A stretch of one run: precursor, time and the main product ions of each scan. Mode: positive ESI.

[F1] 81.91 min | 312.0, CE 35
203.9	6
205.9	4
210.9	6
245.9	44
246.8	4
247.9	23
269.7	49
270.9	7
283.9	100
294.0	9
295.0	7
312.0	83

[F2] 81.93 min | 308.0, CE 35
201.9	14
207.9	5
208.9	5
243.9	58
245.0	6
265.8	43
279.8	98
290.0	7
308.0	100

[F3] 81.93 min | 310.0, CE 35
203.8	13
244.0	17
246.0	32
247.0	5
267.9	43
281.9	96
309.9	100

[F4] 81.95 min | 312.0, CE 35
203.9	10
245.9	28
246.9	7
248.0	12
270.0	26
283.9	100
294.1	15
295.0	4
311.9	90

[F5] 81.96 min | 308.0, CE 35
201.9	15
209.0	6
243.9	57
245.0	9
265.8	44
279.9	95
290.1	7
308.0	100

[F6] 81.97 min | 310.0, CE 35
201.8	4
203.9	8
244.0	17
246.0	36
247.0	6
267.8	45
281.9	100
291.8	4
309.9	96

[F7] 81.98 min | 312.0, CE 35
203.9	7
245.9	40
246.9	5
248.0	17
269.9	39
283.8	100
294.2	14
311.9	94

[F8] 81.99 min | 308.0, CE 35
201.9	17
243.9	53
245.0	7
265.8	44
279.9	97
290.1	5
307.9	100

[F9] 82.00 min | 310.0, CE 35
203.8	10
243.9	18
246.0	37
247.0	5
267.9	42
282.0	100
292.2	4
309.9	98

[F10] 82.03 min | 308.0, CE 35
201.9	15
208.1	4
209.1	5
244.0	54
245.0	9
265.8	37
279.9	95
290.1	8
307.9	100

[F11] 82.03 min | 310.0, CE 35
201.9	5
203.8	10
243.9	17
246.0	36
246.9	4
267.9	39
281.9	97
309.9	100

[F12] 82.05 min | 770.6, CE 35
313.2	29
335.1	19
573.4	29
591.1	100
735.3	10

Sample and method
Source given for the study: Solanum lycopersicum
Mass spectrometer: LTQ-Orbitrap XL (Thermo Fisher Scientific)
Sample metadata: dev stage: stage 3 fruit; organism: Solanum lycopersicum; isolate: KTP001; tissue: fruit
Project: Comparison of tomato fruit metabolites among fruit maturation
